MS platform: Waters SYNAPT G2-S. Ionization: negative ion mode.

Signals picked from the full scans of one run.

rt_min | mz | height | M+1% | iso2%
12.59 | 309.2061 | 6.4e2 | - | -
12.59 | 451.1610 | 6.2e2 | - | -
12.59 | 254.0745 | 5.9e2 | - | -
12.59 | 790.2841 | 5.1e2 | - | -
12.62 | 621.3305 | 7.9e2 | - | -
12.62 | 185.1541 | 4.2e2 | - | -
12.62 | 755.3249 | 3.9e2 | - | -
12.62 | 324.2215 | 3.4e2 | - | -
12.65 | 536.2992 | 9.2e2 | - | -
12.65 | 409.1416 | 8.1e2 | - | -
12.65 | 285.1152 | 7.8e2 | - | -
12.65 | 363.2197 | 6.5e2 | - | -
12.65 | 438.2689 | 6.3e2 | - | -
12.65 | 623.3471 | 5.6e2 | - | -
12.65 | 253.1418 | 4.9e2 | - | -
12.65 | 410.1441 | 4.9e2 | - | -
12.65 | 304.0762 | 4.7e2 | - | -
12.65 | 161.0425 | 4.6e2 | - | -
12.65 | 562.2544 | 4.5e2 | - | -
12.65 | 463.0553 | 4.0e2 | - | -
12.65 | 669.3112 | 3.3e2 | - | -
12.69 | 1090.6205 | 8.6e2 | 76 | -
12.69 | 440.0911 | 3.9e2 | - | -
12.69 | 782.4939 | 3.6e2 | - | -
12.72 | 566.3443 | 9.1e2 | - | -
12.72 | 308.1974 | 7.4e2 | - | -
12.72 | 515.0490 | 6.4e2 | - | -
12.72 | 506.3246 | 6.0e2 | - | -
12.72 | 804.3547 | 5.3e2 | 49 | -
12.72 | 367.2461 | 4.7e2 | - | -
12.72 | 343.1214 | 4.3e2 | - | -
12.75 | 768.5496 | 5.9e2 | - | -
12.75 | 477.0861 | 5.1e2 | - | -
12.75 | 431.1000 | 4.6e2 | - | -
12.75 | 411.1396 | 4.3e2 | - | -
12.75 | 760.4372 | 4.3e2 | - | -
12.81 | 454.0925 | 9.3e2 | - | -
12.81 | 267.1960 | 6.3e2 | - | -
12.81 | 175.0587 | 6.1e2 | - | -
12.81 | 595.3167 | 5.7e2 | - | -
12.81 | 669.4156 | 5.3e2 | - | -
12.81 | 792.2932 | 5.0e2 | - | -
12.81 | 871.5452 | 4.8e2 | - | -
12.81 | 712.1450 | 4.7e2 | - | -
12.81 | 470.2119 | 4.2e2 | - | -
12.81 | 494.0996 | 3.8e2 | - | -
12.81 | 305.1953 | 3.7e2 | - | -
12.81 | 450.9701 | 3.4e2 | - | -
12.84 | 690.1880 | 6.4e2 | - | -
12.84 | 410.2482 | 6.1e2 | - | -
12.84 | 543.0784 | 5.5e2 | - | -
12.84 | 892.5276 | 4.9e2 | - | -
12.84 | 465.3024 | 4.8e2 | - | -
12.84 | 619.3157 | 4.3e2 | - | -
12.84 | 627.3503 | 4.0e2 | - | -
12.84 | 357.1538 | 3.7e2 | - | -
12.84 | 419.2589 | 3.4e2 | - | -
12.84 | 353.2288 | 3.4e2 | - | -
12.88 | 623.3450 | 8.7e2 | - | -
12.88 | 571.1637 | 7.6e2 | - | -
12.88 | 456.2491 | 5.7e2 | - | -
12.88 | 491.0645 | 3.7e2 | - | -
12.91 | 293.2122 | 7.8e2 | - | -
12.91 | 535.3045 | 7.6e2 | - | -
12.91 | 205.1596 | 6.4e2 | - | -
12.91 | 491.1177 | 6.2e2 | - | -
12.91 | 691.1874 | 6.0e2 | - | -
12.91 | 281.2117 | 4.9e2 | - | -
12.91 | 404.1060 | 4.7e2 | - | -
12.91 | 466.0270 | 4.2e2 | - | -
12.91 | 808.5025 | 3.7e2 | - | -
12.91 | 257.0016 | 3.4e2 | - | -
12.94 | 355.2464 | 8.6e2 | - | -
12.94 | 467.2779 | 4.6e2 | - | -
12.94 | 407.1867 | 4.6e2 | - | -
12.94 | 304.2350 | 4.0e2 | - | -
12.94 | 624.2222 | 3.7e2 | - | -
12.94 | 290.2120 | 3.4e2 | - | -
12.98 | 460.1936 | 7.9e2 | - | -
12.98 | 523.3317 | 6.9e2 | - | -
12.98 | 590.2465 | 5.5e2 | - | -
12.98 | 865.5645 | 3.8e2 | - | -
13.03 | 547.2823 | 7.8e2 | - | -
13.03 | 557.2767 | 7.1e2 | - | -
13.03 | 749.1550 | 6.7e2 | - | -
13.03 | 325.1830 | 5.3e2 | - | -
13.03 | 473.2783 | 5.3e2 | - | -
13.03 | 853.5724 | 4.7e2 | - | -
13.03 | 558.2839 | 4.6e2 | - | -
13.03 | 897.5436 | 3.9e2 | - | -
13.03 | 266.1520 | 3.6e2 | - | -
13.07 | 317.1391 | 7.3e2 | - | -
13.07 | 614.2669 | 6.7e2 | - | -
13.07 | 481.2525 | 6.4e2 | - | -
13.07 | 655.2367 | 5.4e2 | - | -
13.07 | 531.2716 | 4.2e2 | - | -
13.07 | 447.2965 | 3.9e2 | - | -
13.07 | 284.2308 | 3.3e2 | - | -
13.10 | 213.1856 | 8.8e2 | - | -
13.10 | 750.1562 | 5.8e2 | - | -
13.10 | 716.5184 | 5.4e2 | - | -
13.10 | 379.2683 | 4.1e2 | - | -
13.10 | 524.3298 | 3.8e2 | - | -
13.13 | 350.0025 | 4.9e2 | - | -
13.13 | 342.0069 | 4.2e2 | - | -
13.13 | 369.2630 | 3.9e2 | - | -
13.16 | 606.2907 | 4.5e2 | - | -
13.16 | 457.2358 | 3.6e2 | - | -
13.22 | 347.2602 | 4.6e2 | - | -
13.25 | 497.0566 | 6.6e2 | - | -
13.25 | 846.5225 | 6.3e2 | - | -
13.25 | 428.1605 | 4.6e2 | - | -
13.25 | 667.1950 | 4.3e2 | - | -
13.25 | 445.1695 | 3.9e2 | - | -
13.25 | 566.0183 | 3.6e2 | - | -
13.29 | 508.1511 | 8.4e2 | - | -
13.29 | 225.1855 | 5.0e2 | - | -
13.29 | 483.2759 | 3.9e2 | - | -
13.32 | 397.1666 | 8.0e2 | - | -
13.32 | 846.5254 | 5.6e2 | - | -
13.32 | 312.0069 | 5.6e2 | - | -
13.32 | 493.2890 | 5.5e2 | - | -
13.32 | 761.4444 | 5.4e2 | - | -
13.32 | 369.2983 | 5.4e2 | - | -
13.32 | 896.4670 | 5.3e2 | - | -
13.35 | 673.1787 | 9.2e2 | 55 | -
13.35 | 774.5280 | 8.5e2 | - | -
13.35 | 665.1985 | 6.3e2 | - | -
13.35 | 519.0245 | 4.3e2 | - | -
13.35 | 338.0032 | 3.7e2 | - | -
13.39 | 114.9342 | 6.2e2 | - | -
13.39 | 902.4225 | 5.7e2 | 68 | -
13.39 | 341.1417 | 4.9e2 | - | -
13.39 | 869.5273 | 4.6e2 | - | -
13.39 | 492.1652 | 4.0e2 | - | -
13.39 | 884.5608 | 3.4e2 | - | -
13.44 | 627.3922 | 7.7e2 | - | -
13.44 | 818.5494 | 7.6e2 | - | -
13.44 | 657.0891 | 7.5e2 | - | -
13.44 | 583.1472 | 7.4e2 | 49 | -
13.44 | 896.5405 | 6.3e2 | - | -
13.44 | 762.4501 | 6.1e2 | - | -
13.44 | 789.1124 | 4.7e2 | - | -
13.44 | 256.8450 | 4.1e2 | - | -
13.44 | 565.1360 | 3.9e2 | - | -
13.48 | 719.1814 | 8.4e2 | - | -
13.48 | 241.2170 | 8.0e2 | - | -
13.48 | 118.9263 | 7.2e2 | - | -
13.48 | 772.1085 | 7.1e2 | - | -
13.48 | 537.2134 | 6.1e2 | - | -
13.48 | 430.1994 | 5.7e2 | - | -
13.48 | 199.8514 | 5.5e2 | - | -
13.48 | 789.4596 | 4.9e2 | - | -
13.48 | 790.1143 | 4.8e2 | - | -
13.48 | 582.3884 | 4.7e2 | - | -
13.48 | 507.1876 | 4.3e2 | - | -
13.48 | 136.8917 | 4.3e2 | - | -
13.48 | 735.5595 | 4.0e2 | - | -
13.48 | 177.9029 | 3.5e2 | - | -
13.48 | 429.1753 | 3.3e2 | - | -
13.51 | 792.5318 | 8.9e2 | - | -
13.51 | 239.2010 | 6.9e2 | - | -
13.51 | 782.4948 | 5.8e2 | - | -
13.51 | 217.8536 | 5.8e2 | - | -
13.51 | 216.9889 | 5.3e2 | - | -
13.51 | 872.4919 | 3.2e2 | - | -
13.54 | 379.1564 | 7.4e2 | - | -
13.54 | 812.5400 | 7.2e2 | - | -
13.54 | 902.4801 | 5.2e2 | - | -
13.54 | 867.5546 | 5.1e2 | - | -
13.54 | 866.4590 | 4.9e2 | - | -
13.54 | 966.4685 | 4.3e2 | - | -
13.58 | 508.3360 | 8.6e2 | - | -
13.58 | 773.1121 | 7.4e2 | - | -
13.58 | 880.5080 | 5.4e2 | - | -
13.58 | 685.2298 | 3.7e2 | - | -
13.61 | 812.5199 | 8.2e2 | - | -
13.61 | 581.3851 | 6.8e2 | - | -
13.61 | 446.9664 | 6.4e2 | - | -
13.61 | 942.4715 | 5.6e2 | - | -
13.61 | 778.5378 | 4.2e2 | - | -
13.61 | 874.5476 | 3.9e2 | - | -
13.61 | 780.5149 | 3.3e2 | - | -
13.67 | 881.5057 | 9.1e2 | - | -
13.67 | 468.9665 | 9.0e2 | - | -
13.67 | 838.5540 | 7.6e2 | - | -
13.67 | 866.5508 | 7.3e2 | - | -
13.67 | 738.5052 | 7.1e2 | - | -
13.67 | 443.3000 | 6.7e2 | - | -
13.67 | 307.1582 | 4.4e2 | - | -
13.67 | 435.3094 | 4.4e2 | - | -
13.67 | 700.2448 | 3.8e2 | - | -
13.70 | 613.0268 | 8.8e2 | - | -
13.70 | 481.2428 | 7.2e2 | - | -
13.70 | 453.2658 | 7.0e2 | - | -
13.70 | 557.2829 | 6.9e2 | - | -
13.70 | 451.2900 | 6.0e2 | - | -
13.70 | 610.2349 | 5.8e2 | - | -
13.73 | 597.0516 | 7.7e2 | - | -
13.73 | 553.3220 | 5.8e2 | - | -
13.73 | 329.2512 | 5.1e2 | - | -
13.73 | 571.3380 | 4.7e2 | - | -
13.73 | 850.5939 | 4.3e2 | - | -
13.73 | 463.2860 | 4.0e2 | - | -
13.77 | 813.5411 | 5.4e2 | - | -
13.77 | 881.5171 | 4.8e2 | - | -
13.77 | 483.2738 | 4.5e2 | - | -
13.77 | 883.5308 | 4.4e2 | - | -
13.77 | 860.5286 | 3.3e2 | - | -
13.80 | 823.5366 | 9.2e2 | - | -
13.80 | 421.2783 | 7.0e2 | - | -
13.80 | 735.5582 | 6.4e2 | - | -
13.80 | 433.3156 | 6.1e2 | - | -
13.80 | 849.2582 | 5.0e2 | - | -
13.80 | 808.5026 | 4.3e2 | - | -
13.80 | 467.2833 | 4.3e2 | - | -
13.80 | 325.2734 | 4.0e2 | - | -
13.86 | 683.4191 | 9.2e2 | - | -
13.86 | 184.9837 | 9.0e2 | - | -
13.86 | 791.4831 | 8.6e2 | 57 | -
13.86 | 843.5252 | 8.5e2 | - | -
13.86 | 569.0205 | 8.4e2 | - | -
13.86 | 1043.7135 | 8.2e2 | 65 | -
13.86 | 986.5299 | 7.5e2 | - | -
13.86 | 894.5817 | 7.4e2 | 76 | -
13.86 | 493.3566 | 6.4e2 | - | -
13.86 | 405.2853 | 6.2e2 | - | -
13.86 | 948.5555 | 6.2e2 | - | -
13.86 | 895.2600 | 5.5e2 | - | -
13.86 | 745.5486 | 5.5e2 | - | -
13.86 | 460.3080 | 4.9e2 | - | -
13.86 | 463.2731 | 4.9e2 | - | -
13.86 | 853.6064 | 4.9e2 | - | -
13.86 | 920.4899 | 4.9e2 | - | -
13.86 | 505.3409 | 4.5e2 | - | -
13.86 | 477.1577 | 3.8e2 | - | -
13.86 | 706.4990 | 3.6e2 | - | -
13.89 | 241.2171 | 8.6e2 | - | -
13.89 | 867.5456 | 6.9e2 | - | -
13.89 | 641.3720 | 6.4e2 | - | -
13.89 | 925.4828 | 6.0e2 | - | -
13.89 | 313.0757 | 5.2e2 | - | -
13.89 | 589.2182 | 5.0e2 | - | -
13.89 | 843.5122 | 4.9e2 | - | -
13.92 | 555.2456 | 8.7e2 | - | -
13.92 | 507.3310 | 8.0e2 | - | -
13.92 | 365.0731 | 6.9e2 | - | -
13.96 | 719.5643 | 8.5e2 | - | -
13.96 | 734.4731 | 7.0e2 | - | -
13.96 | 467.2872 | 5.2e2 | - | -
13.96 | 755.5438 | 3.9e2 | - | -
13.99 | 749.5208 | 7.7e2 | 70 | -
13.99 | 405.0641 | 6.9e2 | - | -
13.99 | 871.5367 | 4.5e2 | - | -
14.02 | 842.5282 | 9.3e2 | - | -
14.02 | 791.2918 | 8.2e2 | - | -
14.02 | 639.2464 | 7.9e2 | - | -
14.02 | 841.4938 | 7.2e2 | - | -
14.02 | 474.2857 | 6.8e2 | - | -
14.02 | 557.3532 | 6.6e2 | - | -
14.02 | 482.2836 | 6.5e2 | - | -
14.02 | 843.5478 | 6.0e2 | - | -
14.02 | 800.4912 | 5.7e2 | - | -
14.02 | 257.0024 | 4.4e2 | - | -
14.02 | 135.9712 | 4.3e2 | - | -
14.02 | 199.8513 | 4.1e2 | - | -
14.02 | 1022.4096 | 4.0e2 | - | -
14.08 | 628.5196 | 7.8e2 | - | -
14.08 | 944.5570 | 7.7e2 | 70 | -
14.08 | 613.2193 | 7.1e2 | - | -
14.08 | 363.2191 | 6.2e2 | - | -
14.08 | 796.5077 | 5.9e2 | - | -
14.08 | 381.1927 | 5.9e2 | - | -
14.08 | 884.5274 | 3.7e2 | - | -
14.08 | 774.4835 | 3.5e2 | - | -
14.11 | 430.1986 | 7.7e2 | - | -
14.11 | 926.5130 | 6.8e2 | - | -
14.11 | 766.5734 | 6.5e2 | - | -
14.11 | 760.6147 | 5.9e2 | - | -
14.11 | 382.2342 | 5.6e2 | - | -
14.11 | 510.1702 | 5.0e2 | - | -
14.11 | 769.4985 | 4.3e2 | - | -
14.11 | 753.5026 | 3.9e2 | - | -
14.15 | 820.5155 | 7.2e2 | - | -
14.15 | 705.4947 | 6.6e2 | - | -
14.15 | 754.5456 | 6.5e2 | - | -
14.15 | 882.5009 | 6.0e2 | - | -
14.15 | 860.4146 | 5.9e2 | - | -
14.15 | 867.5539 | 4.8e2 | - | -
14.15 | 637.4131 | 4.5e2 | - | -
14.15 | 842.5034 | 4.0e2 | - | -
14.15 | 652.4226 | 3.3e2 | - | -
14.18 | 481.2984 | 8.0e2 | - | -
14.18 | 395.2432 | 5.8e2 | - | -
14.18 | 482.2885 | 5.5e2 | - | -
14.18 | 528.2900 | 5.4e2 | - | -
14.18 | 970.4852 | 5.2e2 | - | -
14.18 | 782.4934 | 3.8e2 | - | -
14.18 | 625.0811 | 3.7e2 | - | -
14.21 | 736.5157 | 7.6e2 | 67 | -
14.21 | 835.6098 | 6.4e2 | 71 | -
14.21 | 595.3685 | 5.7e2 | - | -
14.21 | 869.5218 | 4.9e2 | - | -
14.21 | 508.2763 | 4.7e2 | - | -
14.21 | 673.5238 | 4.5e2 | - | -
14.21 | 772.5098 | 4.4e2 | - | -
14.21 | 624.2580 | 4.3e2 | - | -
14.21 | 304.2029 | 3.7e2 | - | -
14.25 | 744.4647 | 9.1e2 | - | -
14.25 | 298.1553 | 8.2e2 | - | -
14.25 | 731.3259 | 7.4e2 | - | -
14.25 | 743.4600 | 6.9e2 | - | -
14.25 | 753.5446 | 6.6e2 | - | -
14.25 | 359.2604 | 6.3e2 | - | -
14.25 | 613.3344 | 6.2e2 | - | -
14.25 | 890.4603 | 5.9e2 | - | -
14.25 | 525.3106 | 5.5e2 | - | -
14.25 | 927.5139 | 5.1e2 | - | -
14.25 | 459.2211 | 5.1e2 | - | -
14.25 | 793.5341 | 4.5e2 | - | -
14.25 | 609.2312 | 3.7e2 | - | -
14.25 | 716.5177 | 3.5e2 | - | -
14.25 | 866.5882 | 3.4e2 | - | -
14.30 | 852.6054 | 8.7e2 | - | -
14.30 | 950.4780 | 5.8e2 | - | -
14.30 | 545.3229 | 5.3e2 | - | -
14.30 | 525.3286 | 5.0e2 | - | -
14.30 | 112.9855 | 5.0e2 | - | -
14.30 | 583.3824 | 4.5e2 | - | -
14.30 | 609.2713 | 4.3e2 | - | -
14.30 | 282.9972 | 3.7e2 | - | -
14.33 | 623.2546 | 9.2e2 | - | -
14.33 | 746.5067 | 8.7e2 | - | -
14.33 | 340.1870 | 8.2e2 | - | -
14.33 | 796.5831 | 4.1e2 | - | -
14.33 | 524.2943 | 3.5e2 | - | -
14.37 | 118.9258 | 6.6e2 | - | -
14.37 | 355.0187 | 5.8e2 | - | -
14.37 | 712.0357 | 4.6e2 | - | -
14.37 | 479.2782 | 4.1e2 | - | -
14.37 | 887.0598 | 3.6e2 | - | -
14.40 | 762.9860 | 7.2e2 | - | -
14.40 | 700.2457 | 5.2e2 | - | -
14.40 | 951.4829 | 3.8e2 | - | -
14.40 | 256.8452 | 3.5e2 | - | -
14.43 | 679.0556 | 7.9e2 | - | -
14.43 | 840.5715 | 5.0e2 | - | -
14.43 | 401.0412 | 3.7e2 | - | -
14.43 | 896.5539 | 3.6e2 | - | -
14.43 | 597.0494 | 3.6e2 | - | -
14.47 | 415.0852 | 7.4e2 | - | -
14.47 | 463.2244 | 6.2e2 | - | -
14.47 | 350.0037 | 6.0e2 | - | -
14.47 | 856.5069 | 5.1e2 | - | -
14.47 | 936.4959 | 3.6e2 | - | -
14.47 | 537.0118 | 3.6e2 | - | -
14.52 | 916.5265 | 8.6e2 | 48 | -
14.52 | 301.0466 | 6.4e2 | - | -
14.52 | 739.2347 | 4.3e2 | - | -
14.52 | 387.0255 | 4.2e2 | - | -
14.52 | 669.0119 | 4.0e2 | - | -
14.52 | 844.5593 | 3.9e2 | - | -
14.52 | 898.4738 | 3.6e2 | - | -
14.52 | 313.0046 | 3.3e2 | - | -
14.56 | 896.4699 | 9.1e2 | - | -
14.56 | 770.9989 | 8.2e2 | - | -
14.56 | 144.9232 | 5.4e2 | - | -
14.56 | 235.0117 | 5.2e2 | - | -
14.56 | 320.9969 | 4.6e2 | - | -
14.56 | 299.0277 | 4.6e2 | - | -
14.56 | 949.4632 | 3.3e2 | - | -
14.59 | 965.4257 | 7.2e2 | - | -
14.59 | 791.0062 | 5.9e2 | - | -
14.59 | 290.9862 | 3.3e2 | - | -
14.62 | 451.0359 | 8.2e2 | - | -
14.62 | 878.4182 | 5.0e2 | - | -
14.62 | 587.0132 | 4.3e2 | - | -
14.62 | 859.0205 | 3.9e2 | - | -
14.65 | 905.0409 | 8.4e2 | - | -
14.65 | 801.5473 | 8.3e2 | - | -
14.65 | 901.5045 | 6.8e2 | - | -
14.65 | 731.3316 | 3.7e2 | - | -
14.71 | 728.5195 | 8.0e2 | - | -
14.71 | 966.4223 | 6.1e2 | - | -
14.71 | 469.2808 | 5.9e2 | - | -
14.71 | 869.5268 | 5.6e2 | - | -
14.71 | 222.8403 | 4.2e2 | - | -
14.71 | 771.5102 | 3.5e2 | - | -
14.74 | 333.1277 | 8.0e2 | - | -
14.74 | 200.8584 | 6.5e2 | - | -
14.74 | 479.3203 | 6.2e2 | - | -
14.74 | 755.5415 | 5.2e2 | - | -
14.74 | 283.0002 | 4.5e2 | - | -
14.74 | 805.4791 | 4.0e2 | - | -
14.74 | 493.3608 | 3.9e2 | - | -
14.74 | 149.0096 | 3.6e2 | - | -
14.78 | 924.5559 | 9.0e2 | 49 | -
14.78 | 216.9891 | 8.9e2 | - | -
14.78 | 942.5411 | 8.6e2 | - | -
14.78 | 923.0230 | 5.5e2 | - | -
